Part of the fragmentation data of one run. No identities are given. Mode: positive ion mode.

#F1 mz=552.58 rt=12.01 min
(90.83,38), (178.79,28), (204.72,28), (208.78,29), (256.71,29), (265.86,32), (311.81,33), (328.64,30), (378.60,27), (380.56,29), (414.31,28), (474.57,29), (482.43,35), (535.69,34), (550.48,42), (550.54,33), (550.76,42), (552.57,100)

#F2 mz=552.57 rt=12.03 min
(112.95,23), (208.61,23), (216.58,22), (220.78,26), (226.59,43), (278.70,24), (292.79,24), (294.69,21), (310.80,19), (329.64,19), (406.51,22), (456.60,25), (522.64,21), (549.76,19), (550.46,33), (550.49,34), (550.75,23), (552.57,100)

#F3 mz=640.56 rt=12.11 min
(171.78,38), (194.78,37), (226.59,67), (227.60,40), (236.73,30), (294.47,33), (311.80,31), (328.65,30), (352.65,35), (356.79,30), (434.71,33), (472.36,31), (519.55,31), (541.66,29), (637.53,67), (640.40,53), (640.56,71), (640.60,100)

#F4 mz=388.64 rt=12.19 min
(82.02,14), (178.71,35), (192.74,22), (236.77,16), (275.61,13), (294.71,15), (302.72,24), (306.28,30), (312.68,16), (316.69,14), (330.62,13), (360.67,19), (370.52,13), (385.74,13), (386.62,34), (388.51,15), (388.63,100), (388.68,18)

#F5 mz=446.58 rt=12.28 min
(76.57,28), (106.78,39), (158.71,40), (185.14,33), (216.75,29), (216.78,34), (222.74,31), (226.84,36), (357.62,29), (380.68,32), (398.60,31), (433.58,28), (444.52,69), (444.55,35), (444.61,61), (446.26,35), (446.58,100), (446.65,28)

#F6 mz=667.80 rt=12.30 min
(108.93,36), (122.85,38), (134.83,34), (140.79,39), (159.72,37), (226.59,100), (294.78,38), (300.78,35), (312.49,35), (352.33,34), (430.22,57), (435.22,34), (436.48,35), (463.48,34), (464.47,54), (502.11,42), (598.94,35), (647.09,34)

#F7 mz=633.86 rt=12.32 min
(50.35,5), (112.88,5), (145.97,4), (158.71,27), (160.84,5), (165.80,5), (226.59,100), (230.57,5), (263.71,5), (294.46,11), (319.42,4), (366.33,4), (396.64,4), (404.65,5), (430.23,5), (562.59,5), (630.45,4), (630.52,7)

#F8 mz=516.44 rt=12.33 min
(140.74,25), (158.71,30), (174.66,22), (226.59,28), (286.70,23), (311.62,22), (368.13,23), (430.73,28), (436.39,23), (448.61,24), (512.60,35), (513.55,26), (514.52,41), (514.57,24), (514.62,58), (516.43,100), (516.51,30), (516.63,25)

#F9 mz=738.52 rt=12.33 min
(50.66,29), (92.01,30), (158.71,48), (209.85,29), (226.59,100), (240.68,74), (294.46,29), (328.62,32), (362.36,36), (394.52,33), (403.66,30), (430.22,29), (464.49,32), (465.51,31), (498.10,39), (655.59,30), (738.46,32), (738.51,50)

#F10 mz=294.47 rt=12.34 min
(55.76,24), (94.62,28), (108.78,17), (158.59,20), (158.71,100), (160.88,23), (161.80,21), (191.80,28), (204.82,20), (216.68,19), (218.75,25), (222.76,19), (226.59,34), (230.67,17), (236.74,17), (273.77,19), (291.74,19), (292.62,17)

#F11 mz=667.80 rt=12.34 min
(90.83,38), (162.74,47), (200.63,38), (226.59,100), (282.80,51), (294.47,39), (318.66,42), (348.45,43), (362.34,91), (363.37,38), (430.22,37), (502.08,39), (557.96,70), (663.39,54), (664.39,44), (665.59,37), (665.78,40), (667.54,52)

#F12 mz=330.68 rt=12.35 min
(176.76,12), (211.24,9), (219.07,4), (263.78,30), (264.68,25), (272.71,30), (328.68,27), (330.68,100)

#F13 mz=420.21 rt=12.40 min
(122.84,28), (136.84,21), (147.76,24), (213.66,21), (216.57,24), (218.58,21), (226.59,43), (272.98,24), (288.70,22), (347.61,29), (400.65,22), (416.57,38), (417.71,29), (418.42,30), (418.56,26), (418.61,100), (420.54,40), (420.58,67)

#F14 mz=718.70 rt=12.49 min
(174.65,34), (181.71,30), (216.58,28), (219.80,30), (226.59,100), (242.54,29), (242.69,35), (243.55,92), (292.75,30), (358.58,35), (380.56,35), (426.17,29), (570.59,36), (582.59,39), (646.58,29), (667.78,32), (714.52,40), (718.35,84)

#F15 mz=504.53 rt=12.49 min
(118.45,36), (184.60,31), (188.75,32), (226.59,29), (232.70,29), (290.66,29), (292.66,34), (292.75,43), (300.66,42), (300.73,32), (370.57,49), (428.61,37), (457.57,34), (501.67,35), (502.51,59), (502.58,46), (504.34,29), (504.54,100)

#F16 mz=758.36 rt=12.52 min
(100.04,45), (148.90,43), (194.79,47), (226.59,100), (284.46,53), (294.48,46), (306.81,46), (362.35,61), (364.71,58), (657.56,81), (668.59,58), (754.38,52), (754.47,64), (755.48,56), (756.39,47), (756.49,48), (758.36,90), (758.42,77)

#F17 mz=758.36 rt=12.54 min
(99.08,47), (133.77,51), (158.71,58), (166.81,38), (226.59,100), (264.65,37), (272.82,83), (364.73,45), (420.23,44), (429.61,52), (614.57,48), (754.32,37), (754.44,56), (754.50,73), (755.31,38), (755.49,44), (756.36,73), (758.34,61)

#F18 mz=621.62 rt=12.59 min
(128.86,16), (178.79,16), (185.67,16), (206.76,16), (226.59,49), (311.81,20), (318.71,16), (337.80,34), (338.80,17), (340.80,17), (401.67,17), (417.64,16), (583.08,16), (618.39,20), (619.43,22), (619.94,22), (621.44,24), (621.62,100)

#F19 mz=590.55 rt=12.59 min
(122.85,23), (158.71,24), (178.17,20), (226.59,34), (250.96,29), (284.81,24), (291.69,27), (316.56,19), (374.73,20), (410.20,20), (438.61,24), (439.53,25), (486.63,24), (586.55,20), (590.30,22), (590.42,34), (590.46,19), (590.55,100)

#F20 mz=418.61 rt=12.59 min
(122.85,35), (162.04,39), (189.71,40), (215.10,48), (226.59,40), (258.72,47), (276.70,31), (288.14,34), (290.66,51), (334.63,37), (352.66,40), (400.58,33), (400.66,49), (416.57,76), (416.62,40), (418.55,38), (418.59,95), (418.62,100)

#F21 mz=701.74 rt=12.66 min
(91.02,6), (114.00,6), (128.86,6), (162.69,11), (226.59,100), (244.09,7), (327.05,7), (362.35,21), (387.61,8), (430.23,15), (572.50,7), (590.55,9), (640.47,9), (697.56,9), (698.43,12), (698.52,7), (699.51,8), (701.45,11)

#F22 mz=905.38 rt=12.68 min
(97.90,21), (153.39,19), (223.64,20), (226.59,100), (243.76,17), (269.42,19), (270.55,44), (278.73,19), (304.68,18), (332.75,20), (334.64,20), (334.68,22), (362.35,27), (429.78,19), (430.23,58), (478.46,19), (498.11,37), (565.99,22)

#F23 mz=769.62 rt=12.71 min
(85.37,14), (110.70,16), (133.77,14), (134.79,14), (172.84,19), (176.81,14), (200.71,14), (226.59,100), (227.60,14), (238.69,15), (268.73,14), (304.71,14), (339.31,14), (362.35,71), (430.22,48), (700.42,18), (766.49,19), (767.44,19)

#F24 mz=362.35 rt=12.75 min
(56.26,26), (67.24,20), (90.84,41), (114.48,27), (121.91,26), (142.02,30), (158.45,23), (158.71,100), (159.71,28), (165.80,24), (180.70,24), (226.60,49), (274.68,22), (292.66,20), (312.68,28), (315.68,28), (360.65,31), (362.62,26)

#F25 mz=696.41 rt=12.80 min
(226.59,53), (238.70,38), (281.56,44), (281.86,45), (305.40,43), (310.78,42), (352.33,47), (362.35,44), (430.23,40), (541.63,53), (597.60,38), (633.86,45), (639.45,100), (694.36,64), (694.42,43), (696.41,52), (696.50,83), (696.54,88)

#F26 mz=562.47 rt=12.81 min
(79.64,9), (158.71,32), (180.79,10), (226.59,100), (234.76,10), (284.99,12), (316.70,12), (366.31,11), (368.68,10), (430.58,10), (476.49,12), (477.55,9), (558.49,12), (559.62,10), (560.44,15), (560.59,10), (562.49,14), (562.57,11)

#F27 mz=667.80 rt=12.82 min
(177.64,19), (226.59,100), (270.54,17), (279.76,16), (298.69,17), (320.70,16), (362.35,37), (367.76,17), (380.29,16), (387.56,17), (420.23,17), (430.22,25), (430.26,17), (523.65,18), (528.38,16), (565.99,30), (665.56,25), (667.55,19)

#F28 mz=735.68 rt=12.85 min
(226.59,100), (252.67,85), (253.87,51), (269.64,48), (270.54,48), (271.66,52), (430.22,97), (463.14,48), (464.47,49), (488.49,48), (498.19,53), (565.98,51), (664.38,49), (701.75,60), (732.42,49), (733.35,48), (733.44,59), (735.42,48)

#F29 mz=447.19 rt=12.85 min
(90.66,37), (101.27,36), (158.71,66), (175.67,57), (226.59,92), (232.36,36), (242.54,39), (258.61,84), (275.91,37), (276.71,41), (278.50,39), (335.64,42), (380.69,49), (382.69,39), (444.52,56), (444.61,52), (444.66,100), (447.55,37)

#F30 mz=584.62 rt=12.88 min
(61.70,37), (107.79,31), (158.71,60), (174.76,39), (178.82,33), (180.79,30), (205.38,33), (243.55,44), (273.09,36), (282.81,41), (313.25,35), (313.77,34), (374.72,36), (549.97,40), (580.38,33), (582.60,37), (584.55,38), (584.63,100)

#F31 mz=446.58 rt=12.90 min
(91.43,25), (107.79,30), (138.85,32), (174.76,34), (189.68,38), (280.73,26), (310.80,27), (380.70,30), (384.65,32), (390.55,29), (398.59,35), (443.65,34), (444.53,57), (444.57,71), (444.62,52), (446.58,100), (446.63,26), (446.67,34)

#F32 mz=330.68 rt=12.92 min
(94.01,5), (120.91,25), (224.75,39), (242.67,31), (274.72,30), (281.87,30), (303.33,4), (313.67,45), (326.98,12), (328.67,70), (330.68,100), (330.71,44)

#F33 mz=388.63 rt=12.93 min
(108.18,11), (148.80,16), (196.74,17), (202.78,13), (217.75,13), (235.80,16), (252.68,15), (268.37,10), (280.36,11), (296.58,15), (306.62,17), (314.69,10), (331.66,16), (333.64,12), (385.66,12), (386.58,19), (388.63,100), (388.68,18)

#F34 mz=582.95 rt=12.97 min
(107.80,54), (158.71,78), (175.79,44), (210.76,43), (226.59,100), (227.59,44), (242.55,47), (243.55,49), (282.81,42), (283.80,55), (314.65,47), (328.71,45), (362.18,49), (370.64,44), (372.75,45), (382.59,47), (469.41,49), (581.43,46)

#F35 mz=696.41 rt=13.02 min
(48.24,17), (120.77,16), (177.74,42), (218.58,18), (226.59,48), (271.55,15), (294.47,19), (352.69,15), (362.35,24), (541.63,24), (543.63,30), (628.53,17), (639.44,100), (640.45,50), (692.45,34), (693.46,39), (694.47,20), (696.41,25)

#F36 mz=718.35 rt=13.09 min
(69.90,18), (152.88,13), (158.71,13), (174.66,13), (181.71,34), (226.60,38), (234.76,14), (242.54,39), (243.56,23), (298.46,13), (370.58,15), (466.63,14), (587.87,15), (603.56,14), (618.41,16), (661.40,14), (715.51,17), (718.37,100)

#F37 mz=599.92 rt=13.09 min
(158.71,46), (226.59,100), (242.54,23), (302.73,22), (362.35,41), (396.41,18), (430.23,45), (498.11,27), (536.92,21), (564.23,19), (592.01,20), (596.36,17), (596.40,18), (596.66,37), (596.81,18), (597.61,17), (598.39,21), (599.63,37)

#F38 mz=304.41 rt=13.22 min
(63.78,45), (66.63,41), (150.72,38), (198.55,43), (208.55,33), (222.79,5), (234.75,35), (237.52,29), (239.88,39), (240.86,100), (260.70,28), (302.66,35), (304.68,32), (304.71,28)

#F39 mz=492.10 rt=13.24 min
(180.78,24), (220.59,100), (238.56,21), (249.86,22), (250.55,25), (255.62,22), (262.73,25), (263.86,22), (282.46,24), (286.44,21), (288.46,52), (300.44,21), (347.16,23), (350.34,27), (364.68,22), (428.18,23), (472.41,24), (488.65,22)

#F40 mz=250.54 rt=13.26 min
(51.33,16), (70.98,8), (95.43,12), (117.26,10), (135.69,11), (140.69,16), (158.67,100), (162.67,14), (172.63,21), (174.62,13), (176.66,14), (194.64,12), (199.62,14), (206.60,12), (207.67,12), (208.75,12), (217.58,15), (232.47,12)

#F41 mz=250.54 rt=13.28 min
(100.83,37), (119.03,39), (140.69,100), (144.69,37), (151.81,13), (158.67,93), (158.70,53), (168.63,44), (175.62,41), (185.60,42), (192.54,40), (194.62,42), (194.73,44), (216.53,37), (218.53,39), (220.54,36), (242.44,36), (250.46,41)

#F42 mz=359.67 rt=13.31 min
(110.65,52), (136.71,54), (159.73,54), (177.71,67), (180.18,54), (194.25,63), (248.50,65), (250.55,100), (250.63,56), (263.84,81), (264.86,61), (295.19,60), (298.76,61), (312.67,54), (314.33,63), (321.39,58), (347.77,54), (356.62,54)

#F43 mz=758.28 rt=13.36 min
(163.74,45), (173.28,35), (183.78,100), (279.53,32), (299.60,31), (308.67,35), (338.75,30), (443.64,34), (553.92,31), (582.64,30), (599.77,30), (607.80,30), (629.18,38), (655.37,59), (705.87,32), (712.35,97), (713.37,91), (714.36,59)

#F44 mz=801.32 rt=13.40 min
(109.18,31), (154.77,25), (234.80,25), (253.88,23), (294.82,24), (337.77,23), (338.77,31), (366.73,100), (366.77,36), (367.72,27), (388.66,33), (641.65,26), (681.07,36), (686.51,25), (727.53,24), (739.73,31), (799.20,23), (799.25,27)

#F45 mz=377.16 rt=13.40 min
(58.40,76), (149.81,76), (170.84,79), (178.99,74), (180.68,74), (187.66,91), (196.71,91), (218.86,79), (261.46,100), (261.69,79), (262.71,84), (263.86,74), (277.42,74), (279.39,74), (308.90,91), (330.70,93), (343.31,78), (350.01,76)

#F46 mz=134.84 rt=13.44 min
(57.99,24), (105.90,23), (115.78,27), (119.89,26), (120.89,100), (134.73,23)

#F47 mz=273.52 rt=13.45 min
(57.36,21), (101.53,28), (108.89,25), (122.89,29), (151.13,28), (188.20,23), (190.64,20), (192.62,25), (198.61,39), (216.59,37), (223.67,23), (224.57,23), (234.57,100), (238.53,25), (239.56,28), (242.04,24), (250.55,22), (273.83,27)

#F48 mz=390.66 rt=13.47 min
(139.75,37), (148.78,71), (157.29,45), (157.78,44), (231.52,53), (232.56,43), (244.49,43), (251.46,46), (262.45,39), (263.21,49), (285.90,39), (310.92,47), (323.36,36), (329.39,50), (350.31,50), (368.02,42), (369.29,37), (388.63,100)

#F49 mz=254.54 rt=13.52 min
(60.71,52), (97.83,60), (115.92,54), (120.87,61), (136.88,56), (138.75,57), (139.83,49), (143.76,50), (146.68,68), (180.76,62), (185.63,52), (192.61,53), (212.58,54), (214.13,62), (214.62,50), (234.58,100), (236.58,51), (254.47,56)

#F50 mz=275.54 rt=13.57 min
(46.90,32), (47.15,33), (80.48,34), (116.75,32), (116.80,42), (123.03,36), (134.73,32), (140.69,36), (158.68,53), (170.65,42), (198.62,97), (211.67,36), (213.60,33), (216.10,39), (216.60,55), (230.56,35), (234.58,100), (266.53,33)

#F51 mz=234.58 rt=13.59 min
(50.43,48), (128.72,46), (141.78,43), (156.73,42), (158.68,40), (162.82,41), (168.71,41), (169.65,42), (174.71,43), (184.13,55), (184.68,40), (185.62,50), (191.63,64), (193.63,43), (198.62,100), (204.86,41), (212.58,42), (234.58,92)

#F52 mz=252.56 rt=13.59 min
(130.03,47), (131.29,36), (158.67,35), (161.33,41), (163.65,36), (168.74,42), (175.77,44), (195.60,40), (198.61,37), (204.61,45), (209.61,37), (210.09,51), (211.65,38), (230.56,41), (234.57,100), (236.57,38), (250.77,41), (252.55,52)

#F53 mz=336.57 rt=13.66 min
(63.62,26), (108.68,24), (122.55,18), (195.63,25), (216.07,31), (218.63,30), (222.61,19), (223.77,28), (258.48,24), (259.55,22), (276.47,61), (276.71,23), (286.45,20), (287.42,26), (294.45,100), (296.43,21), (312.43,21), (314.42,19)

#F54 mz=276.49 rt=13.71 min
(70.90,14), (160.65,19), (174.71,17), (175.72,18), (177.63,19), (180.66,18), (198.61,87), (199.61,28), (201.12,17), (204.59,15), (216.59,26), (217.59,15), (222.58,15), (232.55,15), (234.58,100), (236.57,34), (252.56,17), (257.56,19)

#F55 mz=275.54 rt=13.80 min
(92.95,19), (120.83,17), (133.69,20), (139.54,20), (162.68,21), (178.13,21), (180.66,18), (198.61,63), (208.62,17), (210.52,19), (216.60,65), (228.70,19), (230.55,24), (234.58,100), (236.57,18), (252.56,28), (254.56,19), (261.50,23)

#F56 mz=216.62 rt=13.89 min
(45.42,55), (107.78,44), (124.87,41), (134.83,50), (136.71,100), (138.73,54), (144.71,49), (145.69,47), (152.35,44), (154.69,50), (158.72,44), (170.67,51), (173.67,47), (174.72,45), (179.70,47), (194.63,53), (198.69,44), (200.63,45)

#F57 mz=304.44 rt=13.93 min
(122.58,44), (140.67,46), (163.66,48), (178.63,38), (192.13,28), (198.61,45), (203.59,64), (210.55,37), (215.86,50), (227.52,100), (230.50,51), (236.57,39), (237.50,73), (244.54,40), (245.50,50), (248.53,36), (281.46,40), (282.44,52)

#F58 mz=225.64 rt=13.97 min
(59.65,26), (68.16,21), (96.85,25), (114.85,25), (120.76,20), (121.76,23), (138.74,35), (140.76,22), (141.89,18), (145.71,25), (148.72,27), (156.72,100), (166.69,53), (174.71,29), (178.63,22), (184.67,51), (203.62,19), (209.59,24)

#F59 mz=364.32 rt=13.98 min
(140.84,47), (180.05,54), (228.57,55), (268.61,48), (288.44,45), (288.93,56), (300.92,45), (301.89,47), (302.45,47), (306.39,43), (315.34,74), (323.37,100), (326.40,62), (332.32,47), (332.91,58), (338.68,49), (341.33,45), (362.60,45)

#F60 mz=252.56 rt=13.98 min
(98.82,42), (107.88,46), (120.76,30), (158.27,32), (166.66,34), (183.62,31), (198.35,40), (198.61,88), (199.10,34), (200.62,32), (203.59,33), (208.10,32), (213.58,33), (216.59,56), (228.71,32), (234.57,100), (240.54,34), (252.55,61)

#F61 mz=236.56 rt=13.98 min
(68.20,56), (165.68,56), (168.70,54), (170.69,54), (171.68,56), (173.67,54), (183.18,53), (183.62,81), (191.63,59), (192.65,62), (195.60,54), (195.80,66), (196.72,53), (212.62,84), (214.10,55), (216.58,55), (216.60,75), (234.57,100)

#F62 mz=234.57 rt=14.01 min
(89.93,45), (104.79,51), (118.77,46), (136.70,37), (140.69,40), (140.76,41), (150.73,40), (168.49,43), (168.66,70), (174.71,37), (181.16,46), (184.65,50), (184.67,38), (194.14,44), (198.61,78), (209.59,45), (216.60,60), (234.58,100)

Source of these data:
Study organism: Bryozoans and Tunicates
MS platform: maXis
Study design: Benthic interaction samples (mostly bryozoans and tunicates) were collected from ARMS plates in Moorea.
Preparation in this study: Extracted with ethyl acetate and methanol; UPLC-MS/MS on a Bruker maXis qTOF.
Setting: ARMS plates, Moorea, Pacific Ocean
Method: UPLC-MS/MS qTOF maXis
Extract: ethyl acetate and methanol
Title: Moorea Interactions 2014 UPLC-MS/MS qTOF Maxis
Tags: Test complete submission
Repository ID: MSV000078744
